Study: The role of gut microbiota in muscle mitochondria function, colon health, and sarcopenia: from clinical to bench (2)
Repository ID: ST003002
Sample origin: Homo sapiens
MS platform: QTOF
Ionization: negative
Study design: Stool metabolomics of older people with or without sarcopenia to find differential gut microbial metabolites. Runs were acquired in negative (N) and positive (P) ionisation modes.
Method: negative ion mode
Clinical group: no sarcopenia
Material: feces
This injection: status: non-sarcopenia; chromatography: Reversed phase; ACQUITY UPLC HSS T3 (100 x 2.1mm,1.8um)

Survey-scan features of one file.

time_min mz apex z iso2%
7.34 473.216 3.5e2 - -
7.35 210.950 5.2e2 - -
7.35 101.002 4.3e2 - -
7.35 461.289 2.8e2 - -
7.36 213.092 7.6e2 - -
7.36 172.884 3.5e2 - -
7.36 194.956 3.4e2 - -
7.36 650.865 2.6e2 - -
7.37 387.253 4.3e2 - -
7.37 222.952 1.0e3 - -
7.37 501.320 6.9e2 - -
7.37 441.284 6.1e2 - -
7.38 351.230 4.3e2 - -
7.38 211.000 3.4e2 - -
7.39 479.336 3.5e2 - -
7.41 533.284 5.9e2 - -
7.41 457.265 4.0e2 - -
7.42 499.916 3.2e2 - -
7.42 465.320 5.5e2 - -
7.43 467.298 4.6e2 - -
7.43 195.768 3.7e2 - -
7.44 477.266 5.9e2 - -
7.44 955.968 4.8e2 - -
7.44 527.318 3.1e2 - -
7.45 805.557 6.1e2 - -
7.45 555.222 4.9e2 - -
7.45 556.120 4.5e2 - -
7.45 549.273 4.3e2 - -
7.45 537.288 4.1e2 - -
7.45 552.247 4.1e2 - -
7.45 243.159 3.6e2 - -
7.45 523.306 3.3e2 - -
7.46 449.243 1.1e3 1 39
7.46 491.209 4.6e2 - -
7.46 477.320 4.0e2 - -
7.46 487.271 6.7e2 - -
7.46 511.234 5.6e2 - -
7.46 485.308 4.4e2 - -
7.46 607.456 3.7e2 - -
7.46 521.346 2.9e2 - -
7.46 513.288 2.8e2 - -
7.46 193.816 2.8e2 - -
7.47 573.194 4.3e2 - -
7.47 983.990 3.8e2 - -
7.48 493.312 7.3e2 - -
7.48 364.937 3.3e2 - -
7.48 496.331 2.7e2 - -
7.50 469.312 4.9e2 - -
7.50 493.351 4.4e2 - -
7.50 519.367 3.6e2 - -
7.50 435.248 2.7e2 - -
7.51 178.834 3.4e2 - -
7.51 315.253 5.6e2 - -
7.53 197.765 4.2e2 - -
7.54 573.194 5.0e2 - -
7.54 424.246 4.4e2 - -
7.54 539.244 4.0e2 - -
7.54 555.221 3.7e2 - -
7.54 519.329 2.9e2 - -
7.55 449.243 1.1e3 1 36
7.55 805.556 7.2e2 1 -
7.55 491.209 6.2e2 - -
7.55 516.149 6.1e2 - -
7.55 518.146 4.0e2 - -
7.56 137.892 3.6e2 - -
7.56 552.247 3.6e2 - -
7.56 474.292 3.1e2 - -
7.56 768.862 2.7e2 - -
7.56 766.533 6.7e2 - -
7.56 464.274 6.6e2 - -
7.57 211.133 3.4e2 - -
7.58 434.265 1.0e3 - -
7.58 499.326 5.2e2 - -
7.58 387.253 5.0e2 - -
7.58 483.241 3.5e2 - -
7.58 193.815 2.9e2 - -
7.58 634.889 2.4e2 - -
7.59 488.237 9.9e2 - -
7.59 436.336 9.4e2 - -
7.59 195.139 4.5e2 - -
7.59 487.337 4.0e2 - -
7.59 529.866 3.3e2 - -
7.60 471.343 5.1e2 - -
7.61 395.278 6.8e2 - -
7.61 259.815 3.9e2 - -
7.61 493.351 3.4e2 - -
7.62 117.020 4.5e2 - -
7.62 176.837 4.3e2 - -
7.62 315.253 4.1e2 - -
7.62 377.269 3.6e2 - -
7.62 479.337 3.1e2 - -
7.63 241.793 8.6e2 - -
7.63 441.284 3.9e2 - -
7.64 489.357 6.1e2 - -
7.64 509.219 5.6e2 - -
7.64 497.346 3.8e2 - -
7.64 178.834 3.4e2 - -
7.64 486.259 3.2e2 - -
7.64 141.868 3.0e2 - -
7.65 447.227 1.2e3 - -
